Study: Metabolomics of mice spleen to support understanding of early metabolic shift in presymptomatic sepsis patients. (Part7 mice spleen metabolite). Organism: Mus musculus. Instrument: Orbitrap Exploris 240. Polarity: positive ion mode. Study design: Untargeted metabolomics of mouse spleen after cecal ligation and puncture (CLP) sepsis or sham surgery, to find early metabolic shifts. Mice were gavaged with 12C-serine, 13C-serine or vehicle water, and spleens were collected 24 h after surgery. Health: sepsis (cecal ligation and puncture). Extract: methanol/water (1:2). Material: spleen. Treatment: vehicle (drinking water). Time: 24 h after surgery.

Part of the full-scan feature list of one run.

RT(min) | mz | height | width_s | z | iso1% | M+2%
4.16 | 80.049 | 8.8e5 | 34 | - | - | -
4.17 | 345.224 | 8.8e5 | 5 | 1 | 17 | -
4.17 | 161.092 | 3.9e5 | 5 | - | - | -
4.18 | 448.210 | 1.6e6 | 5 | 1 | 19 | 6
4.18 | 363.121 | 7.0e5 | 5 | 1 | 19 | -
4.18 | 763.311 | 5.4e5 | 5 | - | - | -
4.18 | 474.666 | 3.8e5 | 5 | 1 | 45 | 16
4.18 | 154.084 | 3.0e5 | 5 | - | - | -
4.18 | 633.224 | 3.0e5 | 5 | 1 | 38 | 27
4.19 | 232.027 | 1.8e6 | 6 | 1 | 8 | 10
4.19 | 317.116 | 1.3e6 | 5 | 1 | 12 | 23
4.19 | 447.202 | 9.8e5 | 5 | - | - | -
4.19 | 578.297 | 6.8e5 | 5 | 1 | 31 | 5
4.19 | 894.406 | 5.1e5 | 4 | 1 | 45 | 20
4.19 | 764.317 | 4.8e5 | 5 | 1 | 30 | 20
4.19 | 502.130 | 4.6e5 | 5 | 2 | 47 | -
4.19 | 475.169 | 3.8e5 | 5 | 2 | 44 | -
4.22 | 221.095 | 1.0e6 | 5 | 1 | 7 | -
4.23 | 237.090 | 8.9e5 | 4 | 1 | 10 | 5
4.24 | 222.112 | 1.6e6 | 7 | 1 | 16 | -
4.24 | 143.082 | 1.5e6 | 3 | 1 | 5 | -
4.24 | 423.233 | 3.2e5 | 3 | - | - | -
4.26 | 268.140 | 1.2e6 | 3 | 1 | 13 | -
4.26 | 138.043 | 5.5e5 | 2 | 1 | 9 | -
4.27 | 117.959 | 1.3e6 | 13 | - | - | -
4.27 | 355.172 | 4.3e5 | 3 | - | - | -
4.27 | 386.215 | 3.2e5 | 3 | - | - | -
4.28 | 411.898 | 2.8e6 | 3 | 3 | 71 | -
4.28 | 273.084 | 2.7e6 | 3 | 1 | 9 | -
4.28 | 295.066 | 2.0e6 | 3 | 1 | 11 | -
4.28 | 617.344 | 1.6e6 | 3 | 2 | 73 | -
4.28 | 90.055 | 1.3e6 | 4 | 1 | 4 | -
4.28 | 132.066 | 7.8e5 | 4 | 1 | 5 | -
4.28 | 589.367 | 5.7e5 | 3 | - | - | -
4.28 | 175.002 | 4.8e5 | 4 | - | - | -
4.28 | 208.640 | 4.7e5 | 3 | - | - | -
4.28 | 236.971 | 4.0e5 | 3 | - | - | -
4.29 | 295.187 | 1.8e6 | 3 | 2 | 32 | -
4.29 | 357.893 | 5.7e5 | 3 | 3 | 49 | -
4.31 | 80.049 | 2.4e6 | 11 | 1 | 7 | -
